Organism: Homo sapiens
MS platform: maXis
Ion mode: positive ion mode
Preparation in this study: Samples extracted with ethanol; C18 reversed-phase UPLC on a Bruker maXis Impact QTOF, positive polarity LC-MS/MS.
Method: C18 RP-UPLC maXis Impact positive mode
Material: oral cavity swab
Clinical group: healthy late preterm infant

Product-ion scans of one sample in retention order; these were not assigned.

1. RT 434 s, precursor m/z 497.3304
85.1036=27, 89.0611=77
133.0886=64, 149.0626=29
177.1147=50, 215.0290=27
240.1150=23, 251.0815=31
261.1160=25, 333.1995=23
339.2141=29, 415.1864=58
433.2031=132, 451.2097=47
472.8050=23, 494.2668=25
494.3206=236, 494.8219=217
495.3278=89, 495.5892=28
497.3299=999

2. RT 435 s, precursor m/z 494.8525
89.0622=960, 133.0887=914
135.1175=240, 144.0809=355
147.1195=413, 177.1147=999
207.0553=261, 215.0279=264
241.2202=279, 251.0851=307
277.1001=288, 285.0769=249
289.1687=468, 419.2333=258
492.3086=826, 492.8164=349
493.2530=868

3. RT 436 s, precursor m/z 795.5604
133.0898=7, 793.5426=12
795.5600=999

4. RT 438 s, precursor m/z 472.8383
85.1047=490, 89.0621=999
133.0876=894, 144.0814=519
177.1171=918, 215.0284=255
221.0462=646, 233.0814=251
251.0840=777, 261.1155=450
318.2119=339, 333.1998=277
450.7974=317, 470.2925=356
471.3038=437

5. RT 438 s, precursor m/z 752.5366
751.5329=999, 752.5364=399

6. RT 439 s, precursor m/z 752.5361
751.5331=999, 752.5367=381

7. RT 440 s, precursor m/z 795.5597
133.0886=9, 793.5466=5
795.5604=999

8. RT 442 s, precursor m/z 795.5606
133.0888=7, 792.6177=5
795.5604=999

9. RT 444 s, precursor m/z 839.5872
89.0621=10, 133.0888=11
177.1165=6, 836.6407=7
837.5790=6, 839.5879=999

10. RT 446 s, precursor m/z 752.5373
751.5336=999, 752.5371=394

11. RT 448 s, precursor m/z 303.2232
71.0143=208, 89.0251=999
90.0282=42, 145.0891=248

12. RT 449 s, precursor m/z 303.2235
71.0147=212, 89.0248=999
107.0374=52, 145.0897=215
167.0602=54, 178.9999=52
293.0752=54

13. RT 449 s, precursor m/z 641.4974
85.1025=78, 89.0618=394
113.1341=44, 117.0944=51
127.1504=43, 133.0886=545
134.0917=69, 177.1159=294
183.2146=86, 221.1446=54
325.2062=999, 326.2097=186
337.1117=691, 338.1173=126
428.2819=202, 428.7874=97

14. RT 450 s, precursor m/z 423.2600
134.9870=114, 152.9981=481
162.9827=361, 180.9938=999
181.9973=43, 199.0047=159
237.0580=40

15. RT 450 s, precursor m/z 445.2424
179.0720=50, 259.0400=41
315.1043=54, 389.1794=73
443.3445=999, 445.2426=170

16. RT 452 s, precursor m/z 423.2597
134.9867=113, 152.9980=467
162.9826=360, 180.9936=999
181.9971=43, 199.0044=157

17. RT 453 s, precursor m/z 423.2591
134.9867=108, 152.9978=504
162.9823=367, 180.9934=999
181.9964=43, 199.0041=165
237.0569=41

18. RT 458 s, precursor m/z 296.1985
100.9918=83, 137.0129=77
139.0522=78, 145.0202=160
161.0670=261, 163.0318=253
179.0051=73, 181.0413=276
183.0814=339, 189.0488=211
197.0152=82, 205.0940=380
207.0578=593, 215.0276=254
225.0711=103, 233.0745=399
251.0848=593, 252.0856=61
259.0895=76, 274.1862=88
277.0999=438, 296.1979=999

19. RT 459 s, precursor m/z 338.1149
163.0307=278, 207.0558=282
215.0252=333, 233.0696=178
251.0853=157, 338.1141=999

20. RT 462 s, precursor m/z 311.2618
105.0345=304, 109.1028=40
149.0622=999, 150.9872=42
215.0247=51, 311.2581=168

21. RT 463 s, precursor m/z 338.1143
105.0368=172, 163.0261=129
183.0833=112, 197.0172=169
207.0581=234, 215.0255=323
251.0843=191, 277.1036=151
302.0771=109, 338.1146=999

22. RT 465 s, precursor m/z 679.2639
337.1103=435, 338.1126=109
365.1428=999, 366.1450=209
677.4927=571

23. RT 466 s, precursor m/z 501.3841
149.0624=6, 441.3298=9
498.2927=14, 499.2640=6
499.3076=9, 499.3819=107
501.3846=999

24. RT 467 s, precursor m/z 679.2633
337.1107=504, 338.1147=86
365.1416=999, 366.1458=239
677.4917=921

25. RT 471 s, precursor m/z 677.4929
337.1110=439, 338.1141=79
365.1423=999, 366.1442=164
677.4919=895

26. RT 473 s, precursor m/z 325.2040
184.2087=123, 186.2247=999
187.2277=126, 215.0258=90
269.1397=47, 325.2069=275

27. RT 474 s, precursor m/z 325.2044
184.2100=109, 186.2244=999
187.2273=98, 197.0147=69
215.0296=72, 285.0742=62
325.2066=220

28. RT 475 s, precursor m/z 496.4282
89.0612=314, 133.0871=343
283.1831=334, 285.0699=178
493.3532=192, 494.3000=151
494.5724=999

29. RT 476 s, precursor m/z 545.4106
117.0921=10, 233.0832=32
313.1970=10, 337.0748=13
337.1116=164, 338.1137=27
389.2647=21, 447.3004=21
543.3633=15, 543.4025=15
545.4115=999

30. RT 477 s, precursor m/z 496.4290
133.0873=167, 177.1155=220
197.0010=133, 261.1180=131
267.0577=164, 283.1813=206
494.5714=999

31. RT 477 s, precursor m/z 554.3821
133.0878=29, 551.3685=69
552.3735=42, 554.3829=999

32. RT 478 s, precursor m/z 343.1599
105.0352=840, 106.0384=119
163.0779=999, 164.0818=105

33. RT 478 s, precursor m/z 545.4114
117.0941=19, 175.1348=26
233.0823=25, 255.1624=19
313.2164=16, 337.1116=199
338.1152=29, 389.2608=25
445.2865=14, 447.2996=21
505.3425=16, 545.4108=999

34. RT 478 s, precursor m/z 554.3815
551.3734=75, 551.6473=32
554.3821=999

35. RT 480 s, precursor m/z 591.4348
411.3693=999, 412.3729=316
413.3749=49, 429.3817=48
589.4383=439

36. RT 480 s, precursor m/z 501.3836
331.2241=10, 411.3672=20
499.3848=169, 501.3838=999

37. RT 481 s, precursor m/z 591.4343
411.3687=999, 412.3726=324
413.3757=41, 589.4387=267

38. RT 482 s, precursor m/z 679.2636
337.1095=492, 338.1129=87
365.1422=999, 366.1458=220
677.4922=308

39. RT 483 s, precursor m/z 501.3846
499.3133=19, 499.3817=312
501.3835=999

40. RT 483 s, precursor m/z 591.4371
411.3694=999, 412.3717=304
413.3697=56, 589.4364=704

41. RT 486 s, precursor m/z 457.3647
121.0996=82, 135.1209=82
136.1241=83, 149.0610=246
161.1332=94, 189.1674=85
215.0239=82, 421.3530=788
422.3499=139, 437.3418=132
439.3644=112, 440.3673=107
455.3560=999

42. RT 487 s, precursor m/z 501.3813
442.2261=35, 498.2851=72
498.3720=12, 499.2977=22
499.3833=157, 501.3847=999

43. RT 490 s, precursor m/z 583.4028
117.0929=48, 267.1596=39
337.1088=29, 505.3386=16
558.0212=59, 580.3902=28
580.8866=19, 581.3180=20
581.4069=27, 583.4014=999

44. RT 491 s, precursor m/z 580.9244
117.0908=459, 175.1329=454
227.1302=382, 267.1638=999
337.1089=875, 389.2596=368
437.2352=368, 505.3282=387
578.4226=401

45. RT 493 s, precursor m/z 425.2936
135.1199=54, 149.0620=50
152.9972=96, 162.9825=67
180.9935=302, 199.0002=65
425.2948=999

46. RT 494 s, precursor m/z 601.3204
177.0318=26, 179.0704=105
215.0473=15, 259.0377=140
315.1015=362, 316.1044=48
371.1287=15, 415.1161=17
427.1900=16, 443.1884=39
445.2005=17, 471.1827=98
472.1883=20, 499.2511=99
500.2529=25, 501.2659=46
527.2452=136, 528.2486=47
545.2560=160, 546.2629=43
601.3201=999

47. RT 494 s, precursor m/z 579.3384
152.9974=66, 162.9809=68
180.9923=413, 199.0034=88
216.9930=77, 219.0093=69
235.0036=333, 237.0560=89
244.9883=210, 262.9989=999
264.0023=96, 281.0107=45
319.0636=145, 375.1266=47
393.1356=62, 449.2004=74

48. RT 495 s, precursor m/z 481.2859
425.2156=54, 481.2850=999

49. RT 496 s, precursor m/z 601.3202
177.0315=35, 179.0706=138
259.0379=166, 260.0424=17
315.1017=422, 316.1051=60
443.1872=36, 471.1829=100
472.1863=22, 499.2499=116
500.2521=31, 501.2649=37
527.2465=159, 528.2493=36
545.2573=162, 546.2604=45
601.3209=999

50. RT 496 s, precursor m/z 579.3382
152.9972=67, 162.9817=77
180.9924=464, 199.0034=103
216.9928=55, 219.0079=80
235.0036=303, 237.0561=87
244.9884=181, 262.9994=999
264.0027=89, 319.0629=136
375.1272=48, 393.1379=51
449.1996=67

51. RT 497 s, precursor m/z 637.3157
147.1190=56, 325.2036=48
337.0282=194, 393.0924=302
394.0969=42, 469.1271=44
525.1876=251, 526.1919=71
581.2505=999, 582.2543=308
583.2562=62, 637.3140=408

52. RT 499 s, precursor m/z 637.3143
147.1183=67, 239.0499=41
337.0289=253, 393.0914=355
394.0944=56, 469.1248=47
525.1874=317, 526.1894=89
581.2510=999, 582.2541=309
583.2570=61, 637.3144=363

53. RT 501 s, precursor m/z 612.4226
117.0924=59, 175.1374=36
337.1050=31, 608.8776=47
609.3798=30, 609.4323=40
609.8568=33, 610.3768=33
610.4260=47, 612.4254=999

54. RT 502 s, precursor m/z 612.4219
117.0912=39, 180.9944=15
199.0028=18, 209.0589=19
265.1203=27, 269.1407=18
283.2658=32, 315.0997=25
337.1069=21, 365.1331=25
371.2481=15, 389.1729=26
389.2550=18, 401.2765=15
409.1303=21, 417.2464=21
608.8866=35, 609.3456=41
609.8953=20, 610.3530=19
610.4088=21, 612.4232=999

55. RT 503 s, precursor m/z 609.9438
87.0444=148, 175.1374=169
180.9908=180, 209.0591=276
233.1747=145, 255.1574=161
265.1230=159, 283.2680=265
321.1839=132, 337.1123=344
383.2773=133, 389.2580=133
401.3030=148, 445.3106=140
447.3045=206, 489.3419=143
505.3468=125, 607.4011=201
608.3774=999

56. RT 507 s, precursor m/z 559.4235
207.1400=26, 337.1079=31
559.4257=999

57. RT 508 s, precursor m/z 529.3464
151.0742=81, 169.0493=101
177.0566=238, 178.0603=61
179.0732=244, 195.0676=178
205.0541=147, 207.0664=168
223.0344=68, 223.0621=673
224.0702=121, 241.0743=93
251.0571=999, 252.0650=94
269.0672=158, 279.1262=201
297.1341=76, 307.1230=58
325.1299=54, 527.3915=125

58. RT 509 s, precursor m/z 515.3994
358.2399=26, 513.3615=58
515.3970=999

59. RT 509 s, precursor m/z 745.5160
125.0032=28, 184.0768=30
337.1091=47, 339.2925=28
365.1388=57, 742.5178=37
743.4341=36, 743.4908=34
745.5171=999

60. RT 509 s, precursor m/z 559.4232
207.1402=56, 557.4167=44
559.4237=999

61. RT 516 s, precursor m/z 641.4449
117.0912=31, 175.1346=22
233.1810=27, 325.2025=177
326.2026=25, 331.2155=15
337.0585=15, 337.1102=159
338.1125=41, 389.2540=23
505.3428=25, 563.3792=21
638.4169=21, 638.8732=18
639.4631=20, 641.4429=999

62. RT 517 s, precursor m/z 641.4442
117.0940=30, 157.1025=10
175.1352=15, 313.2048=15
325.1649=11, 325.2006=116
326.2112=10, 331.2178=13
337.1075=126, 338.1144=20
389.2598=28, 447.2972=22
505.3343=12, 506.3446=9
563.3844=15, 621.4268=18
639.4200=16, 639.4583=11
641.4422=999

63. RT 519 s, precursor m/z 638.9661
99.0821=87, 117.0922=305
157.1055=137, 157.1275=91
175.1349=112, 313.2048=122
325.2011=999, 326.2038=110
337.1098=803, 338.1071=112
389.2565=121, 447.2899=133
448.3098=82, 505.3419=155
563.3860=157, 635.4406=132
636.4221=98, 637.4262=132
